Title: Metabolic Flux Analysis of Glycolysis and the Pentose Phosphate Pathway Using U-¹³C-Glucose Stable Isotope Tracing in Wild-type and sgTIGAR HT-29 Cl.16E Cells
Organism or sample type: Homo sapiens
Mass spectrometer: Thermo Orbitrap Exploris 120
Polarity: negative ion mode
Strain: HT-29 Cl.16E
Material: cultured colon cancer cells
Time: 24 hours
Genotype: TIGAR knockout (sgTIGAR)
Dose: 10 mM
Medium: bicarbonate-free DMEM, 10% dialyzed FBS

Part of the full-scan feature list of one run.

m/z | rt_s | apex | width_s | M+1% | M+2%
813.260 | 362 | 5.1e5 | 4 | 30 | -
122.985 | 362 | 5.0e5 | 5 | - | -
206.077 | 362 | 3.3e5 | 2 | - | -
239.017 | 362 | 3.1e5 | 7 | - | -
116.007 | 362 | 2.9e5 | 7 | - | -
851.216 | 362 | 2.3e5 | 4 | 28 | -
791.278 | 362 | 6.8e5 | 3 | 28 | -
194.030 | 362 | 5.0e5 | 6 | - | -
112.012 | 362 | 4.8e5 | 5 | - | -
712.197 | 362 | 4.7e5 | 6 | 27 | -
646.168 | 362 | 4.6e5 | 5 | 26 | -
75.000 | 362 | 3.1e5 | 5 | - | -
728.171 | 362 | 2.9e5 | 6 | 22 | -
668.151 | 362 | 2.2e5 | 5 | - | -
120.013 | 362 | 2.1e5 | 4 | - | -
135.040 | 362 | 8.6e5 | 1 | - | -
201.071 | 362 | 3.5e5 | 7 | - | -
829.234 | 362 | 3.2e5 | 4 | 21 | -
996.326 | 362 | 2.1e5 | 4 | 40 | -
630.194 | 363 | 8.6e5 | 5 | - | -
690.217 | 363 | 2.1e5 | 4 | 26 | -
750.153 | 363 | 2.1e5 | 6 | 29 | -
74.024 | 363 | 1.2e6 | 4 | - | -
134.018 | 363 | 7.5e5 | 9 | 10 | 11
91.050 | 363 | 6.0e5 | 15 | - | -
89.024 | 363 | 3.3e5 | 18 | - | -
246.073 | 363 | 2.0e5 | 2 | - | -
135.040 | 363 | 1.2e6 | 2 | - | -
92.034 | 363 | 7.4e5 | 8 | - | -
115.022 | 363 | 6.2e5 | 5 | - | -
327.070 | 363 | 5.8e5 | 3 | - | -
134.037 | 363 | 4.2e5 | 2 | - | -
179.049 | 363 | 3.6e5 | 2 | - | -
178.046 | 363 | 3.4e5 | 2 | - | -
132.030 | 363 | 3.2e5 | 2 | - | -
141.017 | 364 | 1.9e6 | 3 | 5 | -
545.105 | 364 | 3.0e5 | 7 | 18 | -
551.113 | 364 | 2.4e5 | 6 | 25 | -
204.988 | 364 | 2.1e5 | 9 | - | -
141.017 | 364 | 1.8e6 | 4 | - | -
115.004 | 364 | 1.5e6 | 4 | - | -
154.062 | 364 | 5.9e5 | 3 | - | -
567.087 | 364 | 2.6e5 | 8 | 18 | -
75.000 | 364 | 2.5e5 | 5 | - | -
529.131 | 365 | 5.7e5 | 7 | - | -
203.023 | 365 | 2.8e5 | 18 | - | -
112.052 | 365 | 7.1e5 | 2 | - | -
112.012 | 365 | 3.2e5 | 2 | - | -
259.022 | 365 | 1.2e6 | 4 | 6 | -
116.929 | 365 | 4.3e5 | 3 | - | -
201.026 | 367 | 1.7e6 | 2 | - | -
197.040 | 367 | 9.0e5 | 3 | - | -
264.039 | 367 | 2.9e5 | 3 | - | -
327.070 | 367 | 2.4e5 | 2 | - | -
146.966 | 367 | 2.1e5 | 2 | - | -
203.015 | 368 | 3.0e5 | 2 | - | -
172.001 | 368 | 2.3e5 | 3 | - | -
117.010 | 368 | 6.8e5 | 2 | - | -
358.084 | 368 | 5.5e5 | 2 | - | -
194.030 | 368 | 1.1e6 | 2 | - | -
112.052 | 368 | 6.9e5 | 26 | - | -
239.998 | 368 | 2.6e5 | 4 | - | -
115.022 | 369 | 1.4e6 | 2 | - | -
113.016 | 369 | 1.2e6 | 2 | - | -
116.026 | 369 | 1.1e6 | 1 | - | -
112.012 | 369 | 1.1e6 | 2 | - | -
114.019 | 369 | 9.3e5 | 2 | - | -
439.096 | 369 | 5.0e5 | 3 | 18 | 12
175.016 | 369 | 3.6e5 | 2 | 17 | -
173.009 | 369 | 3.4e5 | 2 | 9 | -
441.103 | 369 | 2.8e5 | 3 | 46 | -
241.001 | 369 | 2.6e5 | 7 | - | -
443.110 | 369 | 2.4e5 | 2 | - | -
516.107 | 369 | 2.4e5 | 2 | - | -
178.026 | 369 | 2.2e5 | 2 | - | -
444.113 | 369 | 2.1e5 | 2 | 40 | -
111.009 | 369 | 2.0e6 | 1 | - | -
281.028 | 369 | 5.5e5 | 1 | - | -
174.937 | 369 | 4.7e5 | 1 | - | -
87.009 | 369 | 3.0e5 | 2 | - | -
363.010 | 369 | 6.4e5 | 1 | - | -
179.883 | 370 | 1.1e6 | 1 | - | -
97.959 | 370 | 5.4e5 | 1 | - | -
196.885 | 370 | 9.3e5 | 2 | - | -
377.994 | 370 | 5.9e5 | 2 | - | -
176.917 | 370 | 4.5e5 | 2 | - | -
196.932 | 370 | 3.0e5 | 2 | - | -
639.873 | 370 | 2.4e5 | 2 | - | -
196.923 | 370 | 1.7e6 | 1 | - | -
202.079 | 370 | 8.6e5 | 3 | 15 | -
336.859 | 370 | 6.1e5 | 2 | - | -
456.808 | 370 | 5.8e5 | 2 | - | -
617.892 | 370 | 4.6e5 | 2 | - | -
497.943 | 370 | 3.3e5 | 2 | - | -
737.842 | 370 | 3.1e5 | 1 | - | -
260.840 | 370 | 3.0e5 | 2 | - | -
118.942 | 370 | 2.6e5 | 3 | - | -
218.905 | 370 | 2.2e5 | 2 | - | -
236.884 | 370 | 2.2e5 | 2 | - | -
519.924 | 370 | 2.0e5 | 2 | - | -
576.757 | 370 | 2.0e5 | 2 | - | -
179.883 | 370 | 1.1e6 | 1 | - | -
203.087 | 370 | 5.8e5 | 2 | - | -
79.957 | 370 | 2.9e5 | 2 | - | -
180.883 | 370 | 2.0e5 | 2 | - | -
174.937 | 371 | 1.2e6 | 2 | - | -
116.072 | 371 | 2.3e5 | 33 | - | -
249.038 | 371 | 8.7e5 | 2 | - | -
599.112 | 371 | 7.9e5 | 2 | - | -
116.929 | 371 | 7.4e5 | 4 | - | -
594.095 | 371 | 6.9e5 | 2 | 34 | 19
601.119 | 371 | 6.8e5 | 3 | 58 | 28
200.945 | 371 | 3.4e5 | 3 | - | -
252.915 | 371 | 2.5e5 | 2 | - | -
243.018 | 371 | 2.5e5 | 2 | - | -
112.012 | 371 | 1.0e6 | 1 | - | -
600.115 | 371 | 9.2e5 | 3 | - | -
134.895 | 371 | 6.1e5 | 5 | - | -
294.993 | 371 | 5.9e5 | 3 | - | -
297.000 | 371 | 5.4e5 | 2 | 26 | -
300.010 | 371 | 3.0e5 | 2 | - | -
299.007 | 371 | 2.7e5 | 2 | - | -
593.092 | 371 | 2.3e5 | 2 | - | -
260.873 | 371 | 2.3e5 | 3 | - | -
115.022 | 371 | 1.3e6 | 1 | - | -
113.016 | 371 | 1.2e6 | 1 | - | -
116.026 | 371 | 1.0e6 | 1 | - | -
114.019 | 371 | 8.8e5 | 1 | - | -
173.009 | 371 | 3.6e5 | 1 | - | -
87.009 | 371 | 3.1e5 | 1 | - | -
175.016 | 371 | 3.0e5 | 1 | - | -
146.046 | 371 | 2.9e5 | 1 | - | -
241.001 | 372 | 3.7e5 | 1 | - | -
239.998 | 372 | 2.8e5 | 2 | - | -
133.014 | 372 | 1.4e6 | 3 | - | -
135.021 | 372 | 1.3e6 | 3 | - | -
119.017 | 372 | 1.3e6 | 3 | - | -
118.014 | 372 | 1.1e6 | 3 | - | -
115.004 | 372 | 4.7e5 | 2 | - | -
117.010 | 372 | 4.2e5 | 4 | - | -
201.025 | 373 | 1.6e6 | 3 | - | -
96.970 | 373 | 9.0e5 | 1 | - | -
116.929 | 373 | 6.6e5 | 2 | - | -
146.966 | 373 | 5.4e5 | 2 | - | -
74.024 | 373 | 3.1e5 | 4 | - | -
111.009 | 373 | 1.1e6 | 1 | - | -
196.036 | 374 | 1.8e6 | 1 | - | -
116.929 | 374 | 5.4e5 | 1 | - | -
115.022 | 374 | 8.2e5 | 2 | - | -
194.030 | 374 | 7.5e5 | 1 | - | -
241.060 | 374 | 3.3e5 | 4 | - | -
259.022 | 374 | 1.4e6 | 2 | 8 | -
216.018 | 374 | 7.0e5 | 3 | - | -
313.995 | 374 | 4.9e5 | 3 | - | -
281.028 | 374 | 3.5e5 | 3 | - | -
196.895 | 374 | 3.0e5 | 8 | - | -
136.054 | 374 | 1.6e6 | 1 | - | -
197.040 | 374 | 1.3e6 | 1 | - | -
556.964 | 374 | 3.5e5 | 6 | - | -
717.043 | 374 | 2.4e5 | 4 | 67 | -
96.970 | 375 | 1.0e6 | 4 | - | -
735.238 | 375 | 4.8e5 | 2 | - | -
527.970 | 375 | 4.5e5 | 9 | 18 | -
238.030 | 375 | 3.1e5 | 2 | - | -
120.032 | 375 | 2.5e5 | 42 | - | -
218.013 | 375 | 2.3e5 | 2 | - | -
169.985 | 375 | 2.2e5 | 2 | - | -
414.927 | 375 | 2.2e5 | 4 | - | -
523.495 | 375 | 2.0e6 | 3 | 66 | -
96.960 | 375 | 1.7e6 | 4 | - | -
111.009 | 375 | 1.5e6 | 3 | - | -
588.981 | 375 | 1.4e6 | 4 | - | -
510.002 | 375 | 1.2e6 | 4 | - | -
519.983 | 375 | 1.1e6 | 3 | 78 | -
345.009 | 375 | 9.4e5 | 14 | - | -
236.023 | 375 | 8.3e5 | 2 | 15 | -
615.981 | 375 | 7.7e5 | 7 | - | -
112.012 | 375 | 7.5e5 | 3 | - | -
266.983 | 375 | 7.3e5 | 4 | - | -
591.993 | 375 | 6.6e5 | 4 | - | -
138.061 | 375 | 6.2e5 | 4 | - | -
616.985 | 375 | 5.7e5 | 6 | 48 | 25
115.004 | 375 | 5.3e5 | 3 | - | -
239.034 | 375 | 5.3e5 | 2 | - | -
598.003 | 375 | 5.2e5 | 4 | 59 | -
240.037 | 375 | 4.4e5 | 2 | - | -
278.872 | 375 | 3.6e5 | 4 | - | -
786.472 | 375 | 3.4e5 | 2 | 94 | -
792.491 | 375 | 3.1e5 | 3 | 29 | -
472.022 | 375 | 2.9e5 | 4 | - | -
393.905 | 375 | 2.7e5 | 4 | - | -
235.974 | 375 | 2.5e5 | 7 | - | -
473.025 | 375 | 2.2e5 | 4 | 49 | -
466.002 | 375 | 2.1e5 | 4 | - | -
590.989 | 375 | 2.1e5 | 4 | - | -
716.040 | 375 | 2.0e5 | 4 | - | -
120.012 | 375 | 2.0e5 | 2 | - | -
195.033 | 375 | 1.8e6 | 4 | - | -
136.024 | 375 | 1.4e6 | 4 | - | -
217.003 | 375 | 1.4e6 | 7 | - | -
426.022 | 375 | 1.3e6 | 4 | - | -
137.057 | 375 | 1.1e6 | 4 | - | -
614.978 | 375 | 8.1e5 | 6 | - | -
434.049 | 375 | 7.1e5 | 5 | - | -
530.466 | 375 | 7.0e5 | 3 | - | -
533.991 | 375 | 7.0e5 | 10 | - | -
267.986 | 375 | 5.2e5 | 4 | 53 | -
536.987 | 375 | 3.6e5 | 4 | - | -
541.958 | 375 | 2.6e5 | 4 | - | -
631.956 | 375 | 2.3e5 | 8 | - | -
516.973 | 375 | 2.3e5 | 5 | - | -
550.985 | 375 | 2.2e5 | 5 | - | -
157.036 | 375 | 2.1e5 | 4 | - | -
803.979 | 375 | 2.1e5 | 4 | 98 | -
551.988 | 375 | 2.1e5 | 4 | - | -
394.901 | 375 | 2.0e5 | 5 | - | -
522.492 | 376 | 1.8e6 | 3 | 97 | -
433.046 | 376 | 1.3e6 | 5 | - | -
521.990 | 376 | 1.1e6 | 3 | - | -
527.958 | 376 | 1.1e6 | 5 | 28 | 11
202.026 | 376 | 1.1e6 | 5 | 17 | 12
410.914 | 376 | 1.0e6 | 3 | 13 | 12
203.087 | 376 | 1.0e6 | 4 | - | -
530.967 | 376 | 9.8e5 | 3 | 79 | -
519.481 | 376 | 8.6e5 | 4 | - | -
532.987 | 376 | 8.1e5 | 9 | - | -
194.030 | 376 | 7.2e5 | 3 | - | -
797.960 | 376 | 4.2e5 | 2 | 85 | -
296.882 | 376 | 3.6e5 | 3 | - | -
396.917 | 376 | 3.6e5 | 4 | - | -
813.464 | 376 | 3.3e5 | 4 | 69 | -
613.944 | 376 | 2.5e5 | 2 | - | -
543.965 | 376 | 2.4e5 | 2 | - | -
674.986 | 376 | 2.1e5 | 4 | - | -
811.460 | 376 | 2.0e5 | 4 | 149 | -
202.079 | 376 | 1.7e6 | 4 | 17 | -
267.484 | 376 | 8.4e5 | 3 | - | -
264.474 | 376 | 6.3e5 | 2 | - | -
417.928 | 376 | 6.3e5 | 4 | - | -
508.998 | 376 | 4.3e5 | 4 | - | -
797.459 | 376 | 2.0e5 | 2 | - | -
392.903 | 376 | 1.7e6 | 4 | - | -
589.975 | 376 | 7.5e5 | 4 | - | -
416.931 | 376 | 6.4e5 | 4 | 19 | -
554.957 | 376 | 5.4e5 | 5 | - | -
265.482 | 376 | 3.6e5 | 4 | - | -
435.052 | 376 | 3.5e5 | 5 | - | -
471.019 | 376 | 3.2e5 | 4 | - | -
544.467 | 376 | 2.7e5 | 5 | - | -
260.861 | 376 | 2.5e5 | 3 | - | -
544.968 | 376 | 3.7e5 | 4 | 101 | -
536.483 | 376 | 2.5e5 | 3 | - | -
609.961 | 377 | 4.3e5 | 5 | 27 | -
265.148 | 377 | 2.9e5 | 4 | - | -
113.015 | 377 | 7.3e5 | 4 | - | -
812.462 | 377 | 2.9e5 | 4 | 126 | -
630.952 | 377 | 2.8e5 | 3 | - | -
555.960 | 377 | 5.2e5 | 6 | - | -
549.940 | 377 | 2.5e5 | 7 | - | -
535.997 | 377 | 2.3e5 | 10 | - | -
534.994 | 378 | 3.9e5 | 10 | - | -
173.009 | 378 | 2.8e5 | 10 | - | -
111.009 | 379 | 1.5e6 | 1 | - | -
430.097 | 379 | 2.0e6 | 4 | 33 | 9
115.022 | 379 | 1.0e6 | 5 | - | -
194.030 | 379 | 8.6e5 | 3 | - | -
113.036 | 379 | 2.0e5 | 3 | - | -
429.094 | 379 | 1.9e6 | 4 | - | -
432.104 | 379 | 7.4e5 | 3 | - | -
247.057 | 379 | 6.0e5 | 3 | - | -
235.067 | 379 | 4.6e5 | 3 | - | -
234.063 | 379 | 2.6e5 | 3 | - | -
237.074 | 379 | 2.5e5 | 3 | - | -
175.016 | 379 | 2.5e5 | 9 | - | -
87.009 | 379 | 2.4e5 | 11 | - | -
451.076 | 379 | 2.0e5 | 4 | - | -
340.073 | 380 | 1.3e6 | 2 | 29 | -
342.080 | 380 | 8.5e5 | 2 | - | -
343.083 | 380 | 7.7e5 | 2 | 34 | -
236.070 | 380 | 4.9e5 | 2 | - | -
345.090 | 380 | 3.1e5 | 2 | - | -
254.991 | 380 | 2.9e5 | 2 | - | -
449.069 | 380 | 2.3e5 | 4 | - | -
452.079 | 380 | 2.0e5 | 3 | 29 | -
111.009 | 380 | 1.4e6 | 2 | - | -
229.047 | 380 | 1.4e6 | 3 | 10 | 18
261.011 | 380 | 1.0e6 | 2 | - | -
116.026 | 380 | 9.0e5 | 7 | - | -
112.012 | 380 | 7.8e5 | 4 | - | -
447.063 | 380 | 4.1e5 | 4 | 21 | 15
232.057 | 380 | 3.3e5 | 3 | - | -
195.033 | 380 | 2.0e6 | 5 | - | -
386.033 | 380 | 8.6e5 | 2 | 13 | 8
233.060 | 380 | 3.2e5 | 3 | - | -
254.081 | 380 | 2.0e5 | 3 | - | -
388.040 | 380 | 4.6e5 | 3 | 42 | -
391.050 | 380 | 3.9e5 | 2 | 30 | -
390.047 | 380 | 3.8e5 | 2 | - | -
197.040 | 381 | 1.9e6 | 5 | - | -
113.016 | 381 | 8.5e5 | 6 | - | -
111.009 | 381 | 1.3e6 | 1 | - | -
194.030 | 381 | 8.1e5 | 5 | - | -
297.000 | 381 | 2.0e5 | 6 | - | -
78.959 | 381 | 1.1e6 | 1 | - | -
116.929 | 381 | 4.9e5 | 8 | - | -
137.028 | 381 | 1.4e6 | 2 | - | -
136.024 | 382 | 1.3e6 | 4 | - | -
116.026 | 382 | 9.0e5 | 6 | - | -
133.014 | 382 | 5.9e5 | 2 | - | -
134.895 | 382 | 3.1e5 | 5 | - | -
78.959 | 382 | 9.7e5 | 4 | - | -
305.090 | 382 | 5.4e5 | 3 | 18 | 30
195.033 | 382 | 1.9e6 | 4 | - | -
187.996 | 382 | 6.3e5 | 5 | - | -
303.083 | 382 | 5.1e5 | 3 | 18 | -
241.001 | 382 | 2.2e5 | 6 | - | -
317.099 | 383 | 5.2e5 | 3 | 15 | 23
92.034 | 383 | 3.3e5 | 3 | - | -
280.034 | 383 | 1.9e5 | 4 | - | -
96.970 | 383 | 8.7e5 | 6 | - | -
281.038 | 383 | 1.1e6 | 4 | - | -
135.021 | 383 | 6.3e5 | 15 | - | -
275.017 | 383 | 2.5e5 | 3 | - | -
133.014 | 383 | 6.6e5 | 3 | - | -
116.929 | 383 | 5.9e5 | 2 | - | -
134.895 | 383 | 3.9e5 | 9 | - | -
88.988 | 383 | 3.5e5 | 10 | - | -
269.100 | 383 | 2.8e5 | 3 | - | -
267.093 | 383 | 1.9e5 | 2 | - | -
137.028 | 384 | 1.6e6 | 2 | - | -
266.090 | 384 | 2.5e5 | 3 | - | -
268.096 | 384 | 2.5e5 | 2 | - | -
261.073 | 384 | 1.6e6 | 3 | 11 | 11
136.024 | 384 | 1.4e6 | 8 | - | -
354.061 | 384 | 8.5e5 | 3 | 15 | 6
119.017 | 384 | 6.4e5 | 4 | - | -
356.068 | 384 | 4.1e5 | 3 | - | -
92.034 | 384 | 3.3e5 | 1 | - | -
359.078 | 384 | 3.0e5 | 2 | 29 | -
358.075 | 384 | 3.0e5 | 3 | - | -
275.089 | 384 | 2.1e5 | 3 | - | -
272.883 | 385 | 2.6e5 | 9 | - | -
402.011 | 385 | 2.7e5 | 4 | 12 | -
271.057 | 386 | 5.1e5 | 3 | 11 | 9
410.038 | 386 | 2.3e5 | 4 | - | -
409.034 | 386 | 2.0e5 | 4 | - | -
195.906 | 386 | 2.6e5 | 10 | - | -
610.090 | 386 | 2.3e5 | 3 | 16 | -
407.028 | 386 | 2.2e5 | 4 | - | -
194.906 | 386 | 1.7e6 | 11 | - | -
116.929 | 386 | 7.2e5 | 3 | - | -
133.014 | 386 | 6.0e5 | 3 | - | -
119.017 | 386 | 5.3e5 | 2 | - | -
616.110 | 386 | 4.2e5 | 3 | - | -
617.114 | 386 | 3.1e5 | 3 | 55 | 24
615.107 | 386 | 3.7e5 | 3 | - | -
92.034 | 386 | 2.8e5 | 2 | - | -
78.959 | 387 | 5.0e5 | 1 | - | -
146.966 | 387 | 7.6e5 | 4 | - | -
143.991 | 387 | 2.5e5 | 8 | - | -
92.034 | 388 | 2.7e5 | 1 | - | -
141.017 | 389 | 1.7e6 | 14 | - | -
769.067 | 389 | 2.6e5 | 3 | 26 | 9
752.102 | 389 | 1.3e6 | 3 | 71 | 42
742.068 | 389 | 4.3e5 | 3 | 20 | 9
774.084 | 389 | 3.7e5 | 3 | 72 | 40
747.085 | 389 | 1.0e6 | 3 | 23 | 8
630.054 | 389 | 5.4e5 | 3 | 59 | 32
625.037 | 389 | 4.0e5 | 3 | - | -
179.029 | 389 | 2.9e5 | 1 | - | -
178.026 | 389 | 3.8e5 | 2 | - | -
135.021 | 390 | 4.4e5 | 2 | - | -
89.015 | 390 | 3.1e5 | 2 | - | -
179.029 | 391 | 8.1e5 | 2 | - | -
78.959 | 391 | 5.5e5 | 1 | - | -
178.026 | 391 | 1.1e6 | 2 | - | -
172.009 | 391 | 2.0e5 | 1 | - | -
112.012 | 391 | 1.7e6 | 1 | - | -
134.036 | 392 | 7.5e5 | 6 | - | -
201.025 | 392 | 1.7e6 | 4 | - | -
90.019 | 392 | 1.3e6 | 11 | - | -
179.029 | 392 | 1.3e6 | 4 | - | -
141.017 | 392 | 1.3e6 | 4 | - | -
297.000 | 392 | 1.2e6 | 4 | - | -
177.023 | 392 | 8.7e5 | 3 | - | -
175.016 | 392 | 6.5e5 | 5 | - | -
342.057 | 392 | 5.6e5 | 4 | - | -
299.014 | 392 | 5.4e5 | 3 | - | -
298.004 | 392 | 5.4e5 | 4 | - | -
92.034 | 392 | 3.5e5 | 3 | - | -
176.019 | 392 | 3.2e5 | 10 | - | -
341.061 | 392 | 2.0e5 | 3 | - | -
301.014 | 392 | 2.0e6 | 4 | 7 | 5
178.026 | 392 | 1.4e6 | 2 | - | -
299.007 | 392 | 1.4e6 | 3 | - | -
294.993 | 392 | 5.8e5 | 4 | 16 | -
343.061 | 392 | 5.5e5 | 4 | - | -
300.017 | 392 | 5.2e5 | 4 | - | -
88.040 | 392 | 4.7e5 | 4 | - | -
296.004 | 392 | 3.0e5 | 4 | - | -
